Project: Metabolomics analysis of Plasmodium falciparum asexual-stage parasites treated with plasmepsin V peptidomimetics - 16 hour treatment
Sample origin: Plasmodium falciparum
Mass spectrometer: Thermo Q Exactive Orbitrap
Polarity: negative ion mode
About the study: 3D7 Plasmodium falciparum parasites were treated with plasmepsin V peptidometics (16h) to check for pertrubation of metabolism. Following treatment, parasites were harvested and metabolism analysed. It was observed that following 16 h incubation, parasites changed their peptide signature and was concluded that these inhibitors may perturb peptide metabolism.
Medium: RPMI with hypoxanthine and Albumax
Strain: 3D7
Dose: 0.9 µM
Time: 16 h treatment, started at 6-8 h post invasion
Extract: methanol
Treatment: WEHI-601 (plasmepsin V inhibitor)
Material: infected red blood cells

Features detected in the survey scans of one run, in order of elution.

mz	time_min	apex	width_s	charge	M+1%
845.229	2.33	9.7e4	10	-	-
752.769	2.33	5.5e4	6	-	-
557.843	2.34	8.9e4	6	-	-
171.139	2.34	8.4e4	31	-	-
682.126	2.34	6.3e4	6	-	-
142.982	2.34	5.5e4	13	-	-
1001.334	2.36	1.0e5	29	-	-
504.861	2.36	8.2e4	10	-	-
633.798	2.36	6.7e4	6	-	-
663.807	2.38	1.0e5	8	-	-
100.978	2.38	8.1e4	40	-	-
122.958	2.38	7.5e4	14	-	-
188.962	2.38	6.2e4	12	-	-
1116.640	2.39	6.6e4	16	-	-
143.035	2.39	5.8e4	6	-	-
613.300	2.41	1.2e5	7	-	-
188.911	2.41	1.0e5	18	-	-
817.400	2.41	5.6e4	14	-	-
860.382	2.41	5.3e4	13	-	-
227.167	2.41	5.1e4	10	-	-
739.262	2.42	1.1e5	17	-	-
803.072	2.42	7.0e4	13	-	-
1120.633	2.42	6.4e4	22	-	-
655.291	2.44	7.3e4	8	-	-
684.110	2.44	6.1e4	10	-	-
695.465	2.44	5.3e4	9	-	-
732.094	2.46	2.1e5	8	-	-
813.737	2.46	1.1e5	13	-	-
648.119	2.46	9.4e4	10	-	-
736.799	2.46	9.2e4	23	-	-
702.796	2.46	9.1e4	7	-	-
931.192	2.46	6.8e4	8	-	-
560.818	2.46	5.9e4	4	-	-
864.730	2.47	1.2e5	15	-	-
1037.660	2.47	6.7e4	13	-	-
1015.675	2.47	5.9e4	34	-	-
124.002	2.47	5.8e4	6	-	-
732.429	2.47	5.6e4	18	-	-
652.816	2.49	9.7e4	17	-	-
495.842	2.49	9.3e4	19	-	-
838.060	2.51	1.5e5	14	-	-
800.773	2.51	8.0e4	7	-	-
845.731	2.51	6.0e4	9	-	-
188.968	2.52	7.7e4	10	-	-
235.170	2.52	7.1e4	12	-	-
845.461	2.52	5.1e4	10	-	-
303.909	2.54	1.4e5	31	-	-
633.298	2.54	8.2e4	11	-	-
119.050	2.54	5.9e4	16	-	-
144.111	2.54	5.4e4	10	-	-
126.905	2.54	5.0e4	6	-	-
730.788	2.55	9.8e4	5	-	-
115.076	2.55	7.2e4	14	-	-
228.901	2.55	6.2e4	11	-	-
719.098	2.55	6.2e4	11	-	-
842.766	2.55	6.0e4	4	-	-
294.938	2.55	5.6e4	12	-	-
188.916	2.57	8.6e4	11	-	-
686.780	2.57	8.3e4	7	-	-
256.236	2.57	7.2e4	14	-	-
100.993	2.57	6.6e4	8	-	-
898.711	2.57	6.4e4	10	-	-
103.413	2.57	5.1e4	12	-	-
679.505	2.59	9.7e4	6	-	-
188.972	2.59	7.5e4	11	-	-
811.762	2.59	7.4e4	13	-	-
122.952	2.59	6.3e4	8	-	-
228.894	2.59	5.9e4	11	-	-
228.975	2.59	5.4e4	10	-	-
866.720	2.60	1.2e5	22	-	-
580.815	2.60	6.8e4	21	-	-
758.768	2.60	5.8e4	6	-	-
682.124	2.60	4.4e4	12	-	-
860.049	2.62	1.6e5	8	-	-
825.062	2.62	5.5e4	6	-	-
792.746	2.63	8.4e4	9	-	-
1085.311	2.63	8.3e4	4	-	-
233.103	2.65	8.6e4	31	-	-
898.211	2.65	7.3e4	15	-	-
548.826	2.65	6.5e4	7	-	-
895.370	2.67	1.2e5	6	-	-
100.978	2.67	7.6e4	5	-	-
220.147	2.67	5.8e4	18	-	-
610.825	2.68	1.4e5	10	-	-
758.777	2.68	1.2e5	16	-	-
228.908	2.68	1.0e5	35	-	-
738.113	2.68	9.1e4	6	-	-
122.958	2.68	8.7e4	4	-	-
767.748	2.68	5.6e4	13	-	-
537.832	2.70	1.7e5	11	-	-
188.968	2.70	1.1e5	3	-	-
931.194	2.70	7.1e4	9	-	-
919.701	2.70	6.1e4	9	-	-
143.071	2.71	5.8e4	8	-	-
103.412	2.71	5.1e4	6	-	-
390.378	2.71	4.5e4	11	-	-
747.790	2.73	1.2e5	4	-	-
633.297	2.73	7.3e4	5	-	-
906.736	2.73	7.3e4	14	-	-
972.686	2.73	7.0e4	10	-	-
710.119	2.73	5.4e4	6	-	-
599.833	2.76	7.5e4	5	-	-
724.774	2.76	6.4e4	13	-	-
886.728	2.78	1.0e5	24	-	-
778.791	2.79	5.1e4	9	-	-
1003.671	2.81	1.6e5	13	-	-
613.300	2.81	1.1e5	31	-	-
495.293	2.81	1.0e5	34	-	-
1107.299	2.81	8.7e4	3	-	-
904.765	2.81	7.7e4	7	-	-
939.706	2.81	5.0e4	15	-	-
944.024	2.83	1.1e5	7	-	-
928.718	2.83	8.7e4	5	-	-
702.795	2.83	6.5e4	7	-	-
233.155	2.83	5.6e4	10	-	-
767.416	2.84	1.8e5	13	-	-
769.772	2.84	8.8e4	7	-	-
122.979	2.84	6.2e4	8	-	-
124.972	2.86	1.0e5	65	-	-
855.729	2.88	1.2e5	14	-	-
524.869	2.88	5.6e4	6	-	-
122.953	2.88	5.0e4	7	-	-
966.014	2.89	9.4e4	13	-	-
508.837	2.89	8.4e4	38	-	-
1056.651	2.89	6.6e4	14	-	-
1049.986	2.91	9.1e4	21	-	-
188.912	2.91	7.4e4	12	-	-
125.900	2.91	7.3e4	24	-	-
842.765	2.91	7.0e4	10	-	-
228.974	2.91	6.6e4	7	-	-
661.450	2.91	6.6e4	25	-	-
250.037	2.91	6.1e4	5	-	-
984.174	2.91	5.8e4	10	-	-
683.820	2.91	5.6e4	30	-	-
825.061	2.91	4.8e4	8	-	-
167.961	2.92	1.4e5	127	-	-
1089.638	2.92	8.0e4	9	-	-
100.979	2.92	7.7e4	13	-	-
919.699	2.92	6.3e4	10	-	-
164.964	2.92	6.1e4	5	-	-
188.954	2.94	1.2e5	66	-	-
122.958	2.94	7.8e4	11	-	-
1116.640	2.94	6.0e4	20	-	-
103.413	2.94	5.8e4	17	-	-
838.396	2.95	8.2e4	9	-	-
898.210	2.97	9.3e4	14	-	-
1037.657	2.97	8.3e4	16	-	-
112.986	2.97	7.9e4	5	-	-
212.075	2.97	5.8e4	10	-	-
792.746	2.99	5.7e4	7	-	-
944.025	3.00	1.1e5	8	-	-
560.818	3.00	6.0e4	13	-	-
121.030	3.00	5.8e4	6	-	-
1001.335	3.02	8.8e4	15	-	-
91.639	3.02	8.7e4	87	-	-
641.825	3.02	5.5e4	15	-	-
719.264	3.04	1.3e5	34	-	-
686.280	3.04	9.8e4	10	-	-
909.712	3.04	5.9e4	5	-	-
817.400	3.04	5.5e4	7	-	-
789.406	3.05	2.1e5	22	-	-
228.969	3.05	7.1e4	12	-	-
811.762	3.05	6.1e4	5	-	-
157.051	3.05	5.7e4	12	-	-
789.785	3.05	5.4e4	10	-	-
772.246	3.07	1.0e5	12	-	-
739.760	3.07	7.9e4	7	-	-
105.936	3.07	5.0e4	12	-	-
150.998	3.07	4.7e4	18	-	-
228.902	3.07	4.6e4	8	-	-
705.799	3.08	1.2e5	10	-	-
560.317	3.08	9.0e4	6	-	-
599.834	3.08	8.9e4	14	-	-
732.430	3.08	5.8e4	17	-	-
122.983	3.08	5.5e4	8	-	-
932.692	3.08	5.4e4	11	-	-
1142.617	3.10	1.2e5	7	-	-
188.968	3.10	9.7e4	9	-	-
864.724	3.10	7.9e4	17	-	-
122.950	3.10	6.5e4	9	-	-
100.973	3.10	5.5e4	10	-	-
873.378	3.12	1.3e5	5	-	-
188.907	3.12	8.2e4	13	-	-
100.997	3.12	6.4e4	9	-	-
951.193	3.13	6.8e4	11	-	-
579.276	3.13	5.4e4	6	-	-
825.061	3.13	5.4e4	12	-	-
944.024	3.15	1.2e5	8	-	-
580.315	3.16	1.1e5	4	-	-
762.485	3.16	8.7e4	11	-	-
979.345	3.16	8.1e4	8	-	-
614.802	3.16	7.3e4	20	-	-
504.860	3.16	7.1e4	7	-	-
294.938	3.16	6.3e4	20	-	-
746.756	3.16	5.8e4	27	-	-
188.957	3.18	1.3e5	119	-	-
643.798	3.18	1.1e5	9	-	-
666.281	3.18	1.1e5	8	-	-
557.842	3.18	9.4e4	11	-	-
845.229	3.18	8.5e4	12	2	74
